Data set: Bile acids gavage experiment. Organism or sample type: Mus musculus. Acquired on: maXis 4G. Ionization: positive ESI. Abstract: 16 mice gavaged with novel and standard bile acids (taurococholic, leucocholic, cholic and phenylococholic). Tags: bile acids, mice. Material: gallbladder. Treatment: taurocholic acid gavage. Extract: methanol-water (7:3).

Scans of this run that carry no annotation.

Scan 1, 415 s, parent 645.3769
peak 341.3019 I=999; peak 188.0931 I=489; peak 342.3080 I=252; peak 122.0640 I=176; peak 560.3381 I=158; peak 220.0373 I=143; peak 106.0679 I=117; peak 152.0729 I=99; peak 542.3212 I=87; peak 206.1033 I=79; peak 294.0671 I=63; peak 590.3562 I=61; peak 134.0596 I=60; peak 170.0787 I=59

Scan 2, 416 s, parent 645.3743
peak 341.3044 I=999; peak 188.0930 I=632; peak 342.3068 I=447; peak 152.0726 I=316; peak 122.0607 I=178; peak 560.3374 I=172; peak 561.3380 I=122; peak 220.0382 I=119; peak 170.0701 I=100; peak 206.1065 I=100; peak 106.0690 I=92; peak 189.1001 I=86; peak 542.3006 I=73; peak 276.0566 I=72

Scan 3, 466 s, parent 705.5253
peak 377.2660 I=999; peak 351.2507 I=786; peak 184.0736 I=622; peak 378.2701 I=193; peak 352.2512 I=151; peak 351.1869 I=70; peak 185.0786 I=65; peak 349.2900 I=48; peak 226.9566 I=46; peak 379.2715 I=45; peak 123.0417 I=41; peak 184.0460 I=34; peak 103.0793 I=33; peak 221.0877 I=31

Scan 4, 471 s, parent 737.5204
peak 378.2709 I=999; peak 379.2729 I=937; peak 263.2344 I=644; peak 377.2636 I=431; peak 411.2028 I=409; peak 337.2754 I=303; peak 409.2054 I=196; peak 380.2758 I=190; peak 335.1655 I=186; peak 245.2260 I=169; peak 313.0916 I=147; peak 413.1958 I=143; peak 414.1987 I=138; peak 264.2426 I=125

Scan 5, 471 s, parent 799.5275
peak 377.2640 I=999; peak 378.2708 I=283; peak 184.0749 I=160; peak 445.2544 I=51; peak 90.9799 I=40; peak 133.0916 I=31; peak 95.0883 I=28; peak 443.2482 I=27; peak 184.9525 I=27; peak 330.1592 I=25; peak 189.1209 I=23; peak 341.3119 I=23; peak 379.2720 I=22; peak 181.0891 I=22

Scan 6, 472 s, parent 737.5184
peak 378.2649 I=999; peak 379.2705 I=792; peak 263.2345 I=502; peak 377.2644 I=491; peak 411.2004 I=365; peak 380.2740 I=328; peak 264.2372 I=235; peak 413.1916 I=176; peak 245.2262 I=174; peak 383.2419 I=164; peak 337.2718 I=163; peak 409.1969 I=161; peak 246.2331 I=108; peak 381.2848 I=82

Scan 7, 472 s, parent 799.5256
peak 377.2635 I=999; peak 378.2670 I=240; peak 184.0746 I=233; peak 399.2437 I=53; peak 411.2023 I=34; peak 379.2650 I=29; peak 377.2026 I=26; peak 326.2207 I=22; peak 443.2269 I=22; peak 176.0774 I=22; peak 221.1606 I=22; peak 337.2874 I=20

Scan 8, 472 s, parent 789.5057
peak 184.0740 I=999; peak 647.5020 I=346; peak 377.2709 I=302; peak 648.5060 I=270; peak 605.5536 I=189; peak 437.2003 I=177; peak 435.2251 I=105; peak 185.0791 I=99; peak 121.1051 I=92; peak 263.2398 I=90; peak 117.0777 I=76; peak 362.2767 I=75; peak 604.5492 I=75; peak 607.5598 I=71

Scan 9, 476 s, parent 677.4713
peak 323.1937 I=999; peak 184.0747 I=779; peak 324.1955 I=352; peak 321.2381 I=78; peak 185.0606 I=53; peak 207.0996 I=51; peak 86.1061 I=50; peak 327.1797 I=47; peak 323.1008 I=44; peak 335.0087 I=44; peak 377.2577 I=44; peak 378.2587 I=44; peak 323.2783 I=43; peak 429.1572 I=41

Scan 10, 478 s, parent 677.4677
peak 323.1950 I=999; peak 184.0730 I=333; peak 324.2000 I=149; peak 325.2051 I=100; peak 231.0311 I=40; peak 323.2569 I=38; peak 251.0491 I=37; peak 325.1505 I=36; peak 104.1082 I=33; peak 192.0361 I=33; peak 223.1131 I=32; peak 334.2462 I=32; peak 126.0589 I=31; peak 205.0860 I=31

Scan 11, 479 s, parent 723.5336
peak 377.2642 I=999; peak 184.0746 I=844; peak 367.2407 I=350; peak 378.2614 I=319; peak 540.4802 I=161; peak 323.1983 I=144; peak 379.2699 I=140; peak 665.4728 I=137; peak 368.2412 I=92; peak 664.4641 I=90; peak 151.0827 I=85; peak 723.5439 I=80; peak 370.2509 I=73; peak 423.2435 I=73

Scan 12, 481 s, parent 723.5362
peak 184.0755 I=999; peak 377.2623 I=495; peak 367.2447 I=147; peak 540.4769 I=140; peak 665.4693 I=127; peak 378.2801 I=92; peak 664.4634 I=80; peak 151.0842 I=61; peak 237.0885 I=59; peak 541.4822 I=57; peak 564.1661 I=56; peak 193.0528 I=54; peak 399.1930 I=54; peak 177.1102 I=53

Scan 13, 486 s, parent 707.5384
peak 377.2665 I=999; peak 184.0740 I=387; peak 378.2611 I=146; peak 353.2640 I=65; peak 185.0780 I=50; peak 410.8842 I=42; peak 183.1024 I=40; peak 249.1664 I=39; peak 351.2440 I=39; peak 335.1864 I=38; peak 153.0465 I=37; peak 173.1185 I=36; peak 133.0905 I=35; peak 125.0004 I=35

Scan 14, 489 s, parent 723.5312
peak 184.0737 I=999; peak 373.2084 I=181; peak 540.4709 I=144; peak 723.5364 I=101; peak 664.4810 I=92; peak 666.4858 I=85; peak 374.2058 I=77; peak 185.0794 I=76; peak 147.1029 I=75; peak 125.0019 I=68; peak 115.0791 I=64; peak 144.0716 I=63; peak 379.1898 I=63; peak 111.1105 I=60

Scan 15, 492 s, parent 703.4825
peak 373.2101 I=999; peak 184.0740 I=860; peak 374.2129 I=262; peak 377.2632 I=170; peak 185.0778 I=54; peak 375.2194 I=30; peak 353.2568 I=24

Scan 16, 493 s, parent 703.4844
peak 184.0748 I=999; peak 373.2106 I=659; peak 374.2116 I=175; peak 377.2624 I=162; peak 185.0764 I=82; peak 375.2080 I=32; peak 353.2672 I=27

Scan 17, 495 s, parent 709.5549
peak 353.2647 I=999; peak 379.2796 I=754; peak 354.2679 I=211; peak 380.2834 I=185; peak 377.2654 I=119; peak 355.2740 I=50; peak 381.2849 I=36; peak 378.2634 I=34; peak 373.2105 I=26

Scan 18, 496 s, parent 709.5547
peak 353.2642 I=999; peak 379.2792 I=965; peak 354.2676 I=261; peak 380.2856 I=182; peak 355.2702 I=38; peak 349.2102 I=31; peak 184.0763 I=23; peak 381.2896 I=23

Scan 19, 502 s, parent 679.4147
peak 325.2080 I=999; peak 679.4138 I=217; peak 326.2107 I=155; peak 184.0739 I=109; peak 379.2845 I=69; peak 325.1257 I=54; peak 321.2305 I=38; peak 323.1490 I=28; peak 325.1622 I=24; peak 185.0710 I=22; peak 327.2142 I=21; peak 323.1068 I=21; peak 337.2017 I=20

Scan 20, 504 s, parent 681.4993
peak 325.2097 I=999; peak 326.2114 I=195; peak 184.0731 I=140; peak 679.4194 I=85; peak 323.1852 I=35; peak 325.1275 I=35; peak 327.2183 I=27; peak 323.2538 I=26; peak 379.2732 I=25; peak 322.2435 I=22

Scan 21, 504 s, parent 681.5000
peak 325.2088 I=999; peak 184.0752 I=397; peak 326.2148 I=145; peak 679.4202 I=116; peak 323.1479 I=72; peak 325.1369 I=51; peak 327.1429 I=45; peak 283.1138 I=38; peak 237.1054 I=34; peak 223.0867 I=32; peak 123.0846 I=30; peak 351.1713 I=29; peak 237.1486 I=27; peak 197.0730 I=26

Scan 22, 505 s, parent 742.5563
peak 184.0748 I=999; peak 382.2831 I=134; peak 381.2832 I=112; peak 380.2812 I=97; peak 379.2813 I=93; peak 385.1814 I=77; peak 413.2292 I=69; peak 385.2215 I=67; peak 97.1034 I=56; peak 123.0462 I=54; peak 146.9822 I=54; peak 385.2681 I=49; peak 191.1342 I=48; peak 255.0837 I=47

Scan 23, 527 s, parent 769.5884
peak 184.0730 I=999; peak 709.5143 I=836; peak 146.9855 I=512; peak 710.5114 I=372; peak 563.5359 I=340; peak 711.5139 I=181; peak 133.0892 I=145; peak 564.5466 I=124; peak 123.1216 I=122; peak 86.1008 I=121; peak 625.4943 I=120; peak 624.4997 I=106; peak 148.1171 I=91; peak 357.1537 I=90

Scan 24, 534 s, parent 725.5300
peak 327.2255 I=999; peak 328.2278 I=268; peak 421.2853 I=219; peak 184.0736 I=176; peak 540.4672 I=133; peak 146.9844 I=95; peak 541.4800 I=76; peak 664.4699 I=75; peak 723.5430 I=74; peak 177.1140 I=70; peak 133.0876 I=69; peak 123.0477 I=40; peak 325.2077 I=40; peak 543.4890 I=35

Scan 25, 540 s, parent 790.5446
peak 184.0741 I=999; peak 649.5189 I=176; peak 647.5013 I=162; peak 185.0779 I=110; peak 184.0467 I=103; peak 605.5490 I=95; peak 648.4977 I=86; peak 171.0993 I=77; peak 177.1185 I=75; peak 361.2728 I=67; peak 191.1323 I=64; peak 133.0870 I=57; peak 123.1236 I=55; peak 283.9959 I=53

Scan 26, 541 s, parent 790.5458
peak 184.0742 I=999; peak 164.0102 I=190; peak 605.5425 I=134; peak 133.0901 I=120; peak 650.5180 I=105; peak 649.5212 I=100; peak 648.5052 I=99; peak 177.1140 I=98; peak 647.5071 I=78; peak 87.0503 I=72; peak 201.1660 I=64; peak 606.5582 I=64; peak 147.1053 I=64; peak 205.1437 I=63

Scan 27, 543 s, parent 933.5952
peak 509.2767 I=999; peak 510.2788 I=309; peak 447.3095 I=177; peak 191.1274 I=135; peak 286.9844 I=94; peak 151.1410 I=90; peak 931.5296 I=82; peak 325.1178 I=72; peak 326.0658 I=72; peak 477.2188 I=70; peak 184.0703 I=65; peak 637.1859 I=64; peak 653.5241 I=64; peak 514.1837 I=63

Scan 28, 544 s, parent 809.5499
peak 184.0731 I=999; peak 385.2349 I=352; peak 447.3031 I=248; peak 448.3044 I=99; peak 208.0026 I=94; peak 449.3148 I=89; peak 509.2711 I=80; peak 161.1186 I=69; peak 147.1012 I=63; peak 213.1080 I=60; peak 385.1863 I=52; peak 383.2025 I=46; peak 191.1275 I=45; peak 404.1725 I=44

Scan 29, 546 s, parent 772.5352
peak 184.0735 I=999; peak 385.2730 I=228; peak 177.1126 I=122; peak 146.9852 I=99; peak 185.0804 I=81; peak 133.0935 I=79; peak 347.1838 I=77; peak 325.2087 I=75; peak 213.1116 I=63; peak 103.0719 I=60; peak 124.0956 I=57; peak 205.1410 I=57; peak 345.1491 I=55; peak 86.1002 I=51

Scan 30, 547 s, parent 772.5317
peak 184.0746 I=999; peak 133.0919 I=251; peak 147.1008 I=249; peak 185.0743 I=153; peak 89.0643 I=127; peak 146.9814 I=114; peak 385.2742 I=112; peak 131.0700 I=99; peak 97.1073 I=98; peak 709.5052 I=94; peak 101.0995 I=89; peak 115.0742 I=87; peak 409.1715 I=82; peak 249.1623 I=80

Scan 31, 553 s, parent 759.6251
peak 184.0738 I=999; peak 133.0880 I=201; peak 623.5184 I=165; peak 185.0732 I=114; peak 187.1325 I=113; peak 619.4597 I=110; peak 249.1710 I=88; peak 177.1155 I=87; peak 194.1135 I=84; peak 621.4902 I=72; peak 455.2763 I=66; peak 151.0810 I=63; peak 534.5035 I=63; peak 173.1225 I=62

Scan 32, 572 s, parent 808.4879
peak 184.0742 I=999; peak 808.4885 I=310; peak 207.9946 I=112; peak 120.9696 I=94; peak 177.1099 I=79; peak 186.0808 I=71; peak 167.9842 I=67; peak 133.0926 I=66; peak 671.4973 I=64; peak 805.5815 I=62; peak 213.1069 I=60; peak 147.1044 I=57; peak 159.1381 I=52; peak 135.0040 I=51

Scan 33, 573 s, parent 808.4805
peak 184.0736 I=999; peak 808.4905 I=536; peak 208.0051 I=152; peak 191.1306 I=116; peak 205.1485 I=103; peak 164.0112 I=97; peak 769.4720 I=87; peak 417.2463 I=85; peak 627.5737 I=83; peak 373.2265 I=81; peak 227.1329 I=79; peak 133.0916 I=78; peak 147.1063 I=77; peak 177.1157 I=77

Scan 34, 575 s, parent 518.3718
peak 361.1910 I=999; peak 417.2545 I=352; peak 362.1923 I=322; peak 305.1297 I=240; peak 418.2570 I=154; peak 135.0062 I=100; peak 473.3115 I=96; peak 249.0692 I=78; peak 306.2210 I=44; peak 391.1987 I=43; peak 317.1940 I=40; peak 372.7314 I=40; peak 154.1613 I=39; peak 516.4396 I=39

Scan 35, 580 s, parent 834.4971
peak 184.0728 I=999; peak 834.4980 I=390; peak 552.2388 I=73; peak 185.0754 I=67; peak 167.9822 I=65; peak 145.1235 I=60; peak 133.0883 I=53; peak 159.1413 I=51; peak 186.0801 I=49; peak 191.1339 I=47; peak 354.2953 I=41; peak 651.5370 I=40; peak 830.5486 I=38; peak 447.2498 I=37

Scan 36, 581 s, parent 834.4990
peak 184.0746 I=999; peak 834.4997 I=533; peak 185.0774 I=210; peak 133.0899 I=96; peak 831.5889 I=76; peak 143.1085 I=75; peak 158.9664 I=64; peak 251.1256 I=56; peak 177.1143 I=55; peak 651.5229 I=55; peak 333.2367 I=52; peak 199.0950 I=51; peak 167.9800 I=50; peak 373.2078 I=48

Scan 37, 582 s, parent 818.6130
peak 481.2816 I=999; peak 184.0748 I=275; peak 482.2853 I=230; peak 89.0630 I=61; peak 481.2189 I=58; peak 191.1266 I=47; peak 483.2914 I=45; peak 133.0896 I=35; peak 480.2274 I=30; peak 213.1073 I=30; peak 209.1241 I=28; peak 253.0991 I=28; peak 343.1854 I=27; peak 271.1519 I=27

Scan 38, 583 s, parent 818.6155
peak 481.2799 I=999; peak 184.0744 I=294; peak 482.2884 I=289; peak 675.5309 I=86; peak 360.3284 I=62; peak 417.2450 I=62; peak 147.1016 I=58; peak 191.1330 I=57; peak 273.1679 I=43; peak 193.1291 I=43; peak 133.0740 I=42; peak 676.5450 I=39; peak 227.1274 I=38; peak 361.3145 I=35

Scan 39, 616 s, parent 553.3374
peak 550.6277 I=999; peak 497.2772 I=616; peak 551.6323 I=610; peak 498.2886 I=214; peak 235.1302 I=122; peak 325.1663 I=95; peak 175.0335 I=82; peak 251.1323 I=82; peak 226.9542 I=81; peak 441.2256 I=79; peak 499.2920 I=77; peak 158.9674 I=72; peak 121.0650 I=66; peak 550.5132 I=65

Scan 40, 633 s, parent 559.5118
peak 559.5116 I=999; peak 226.9548 I=106; peak 158.9674 I=87; peak 175.0370 I=78; peak 161.0206 I=52; peak 181.0756 I=48; peak 217.0730 I=48; peak 176.0685 I=47; peak 237.1067 I=45; peak 422.3219 I=40; peak 216.9226 I=39; peak 218.9207 I=39; peak 244.9792 I=38; peak 174.0137 I=35

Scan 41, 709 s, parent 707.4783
peak 639.5480 I=999; peak 640.5495 I=334; peak 337.2992 I=143; peak 663.5026 I=122; peak 705.5880 I=110; peak 551.4050 I=100; peak 641.5369 I=97; peak 335.2065 I=87; peak 179.0807 I=84; peak 495.2991 I=79; peak 439.2415 I=79; peak 333.1541 I=71; peak 421.2357 I=71; peak 361.3031 I=70

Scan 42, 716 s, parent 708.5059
peak 551.4583 I=999; peak 607.5356 I=682; peak 495.3836 I=675; peak 663.6066 I=338; peak 552.4644 I=316; peak 608.5377 I=294; peak 496.3908 I=228; peak 664.6138 I=225; peak 439.3038 I=149; peak 639.6701 I=90; peak 497.3912 I=82; peak 227.0096 I=78; peak 551.3919 I=71; peak 665.6120 I=54

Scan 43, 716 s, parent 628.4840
peak 560.6313 I=999; peak 561.6371 I=426; peak 560.5724 I=122; peak 562.6484 I=120; peak 295.2312 I=71; peak 159.0091 I=67; peak 246.1052 I=66; peak 298.3709 I=64; peak 311.2255 I=64; peak 180.1110 I=57; peak 217.0954 I=53; peak 205.2171 I=51; peak 301.2820 I=51; peak 376.3420 I=51

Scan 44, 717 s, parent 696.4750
peak 560.6339 I=999; peak 561.6365 I=406; peak 562.6495 I=174; peak 551.4561 I=91; peak 560.5313 I=75; peak 251.1904 I=74; peak 293.2079 I=68; peak 368.3070 I=64; peak 445.5389 I=64; peak 560.5710 I=64; peak 137.0874 I=63; peak 165.1301 I=63; peak 237.1707 I=63; peak 437.3022 I=63

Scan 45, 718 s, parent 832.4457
peak 226.9708 I=999; peak 158.9800 I=480; peak 173.0931 I=185; peak 560.5338 I=99; peak 560.5604 I=97; peak 295.2110 I=66; peak 123.0562 I=64; peak 369.2148 I=64; peak 216.9362 I=60; peak 465.2668 I=59; peak 252.2162 I=58; peak 294.9738 I=58; peak 227.9698 I=57; peak 172.1268 I=55

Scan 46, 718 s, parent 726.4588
peak 685.4886 I=999; peak 686.4915 I=422; peak 687.4951 I=107

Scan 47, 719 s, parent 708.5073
peak 607.4373 I=999; peak 551.3706 I=978; peak 663.5051 I=719; peak 495.3034 I=530; peak 608.4402 I=353; peak 552.3730 I=320; peak 664.5103 I=317; peak 496.3059 I=157; peak 553.3795 I=68; peak 609.4461 I=62; peak 439.2387 I=55; peak 665.5116 I=48; peak 497.3059 I=34; peak 639.5367 I=29

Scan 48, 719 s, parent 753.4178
peak 685.4830 I=999; peak 686.4824 I=259; peak 607.4301 I=154; peak 710.4338 I=112; peak 217.0971 I=90; peak 279.1640 I=77; peak 751.5610 I=75; peak 687.5041 I=75; peak 216.9388 I=71; peak 551.3477 I=69; peak 197.1019 I=65; peak 663.5087 I=65; peak 197.1715 I=62; peak 560.5357 I=61

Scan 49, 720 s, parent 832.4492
peak 226.9707 I=999; peak 561.5524 I=145; peak 560.5534 I=124; peak 173.0946 I=91; peak 685.4893 I=85; peak 158.9762 I=82; peak 195.1174 I=69; peak 324.2480 I=60; peak 325.2376 I=56; peak 159.9850 I=52; peak 163.0219 I=51; peak 227.9885 I=51; peak 253.1179 I=49; peak 446.0997 I=49

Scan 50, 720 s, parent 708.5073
peak 551.4589 I=999; peak 607.5356 I=810; peak 495.3839 I=719; peak 552.4652 I=364; peak 608.5352 I=345; peak 663.6104 I=343; peak 496.3879 I=269; peak 664.6207 I=227; peak 439.3068 I=120; peak 609.5424 I=76; peak 553.4672 I=72; peak 665.6193 I=38; peak 497.3934 I=36; peak 383.2333 I=21

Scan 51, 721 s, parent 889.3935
peak 227.0071 I=999; peak 159.0052 I=390; peak 685.6142 I=145; peak 686.5990 I=90; peak 133.1228 I=71; peak 227.2428 I=68; peak 91.0033 I=64; peak 228.0087 I=64; peak 380.3519 I=58; peak 480.2523 I=54; peak 592.3884 I=50; peak 167.1092 I=47; peak 349.1637 I=47; peak 423.2952 I=47

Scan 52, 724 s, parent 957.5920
peak 295.2480 I=999; peak 227.0229 I=682; peak 293.2260 I=329; peak 293.2652 I=158; peak 295.0355 I=142; peak 296.2513 I=94; peak 297.2382 I=90; peak 685.6476 I=87; peak 195.1641 I=62; peak 293.3000 I=61; peak 125.0690 I=55; peak 253.1901 I=54; peak 159.0194 I=53; peak 679.6709 I=53

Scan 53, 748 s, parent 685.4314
peak 615.6887 I=999; peak 616.6998 I=421; peak 617.6971 I=277; peak 253.2195 I=226; peak 123.0820 I=163; peak 385.2971 I=157; peak 253.1778 I=134; peak 181.1421 I=128; peak 159.0167 I=112; peak 268.2066 I=101; peak 237.1761 I=93; peak 325.2567 I=92; peak 91.0111 I=87; peak 384.3252 I=85

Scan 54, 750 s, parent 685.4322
peak 615.6843 I=999; peak 616.6955 I=466; peak 197.1454 I=144; peak 183.1199 I=127; peak 325.2973 I=121; peak 617.7061 I=115; peak 181.1383 I=108; peak 133.0332 I=107; peak 251.1977 I=101; peak 211.1600 I=98; peak 295.2429 I=97; peak 138.1076 I=90; peak 620.6217 I=85; peak 682.5853 I=78

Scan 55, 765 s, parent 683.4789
peak 615.6937 I=999; peak 616.7005 I=450; peak 209.1505 I=104; peak 369.3105 I=83; peak 551.5066 I=82; peak 351.2958 I=81; peak 681.5671 I=79; peak 617.7064 I=78; peak 206.1607 I=63; peak 381.3100 I=63; peak 305.3517 I=61; peak 616.6043 I=61; peak 337.3824 I=58; peak 293.2840 I=58

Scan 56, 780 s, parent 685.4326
peak 227.0273 I=999; peak 685.4361 I=932; peak 615.6885 I=911; peak 319.2238 I=877; peak 235.2073 I=855; peak 197.1404 I=811; peak 249.2226 I=799; peak 317.1334 I=777; peak 235.1675 I=766; peak 147.0573 I=755; peak 191.1639 I=733; peak 243.0962 I=710; peak 251.1995 I=655; peak 149.0137 I=644

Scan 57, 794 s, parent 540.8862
peak 200.9536 I=999; peak 336.9214 I=145; peak 135.0051 I=106; peak 177.1300 I=81; peak 226.9497 I=81; peak 539.2969 I=78; peak 270.9699 I=76; peak 195.0934 I=74; peak 249.9141 I=71; peak 283.2757 I=67; peak 202.9553 I=64; peak 383.2469 I=59; peak 312.1786 I=58; peak 335.1177 I=57

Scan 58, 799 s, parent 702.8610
peak 226.9511 I=999; peak 158.9665 I=204; peak 362.9286 I=136; peak 294.9372 I=99; peak 200.9507 I=58; peak 430.9026 I=47; peak 166.0602 I=34; peak 227.9547 I=28; peak 90.9833 I=24; peak 506.8658 I=24; peak 371.2430 I=24; peak 360.8719 I=23; peak 234.9295 I=23; peak 427.8027 I=23
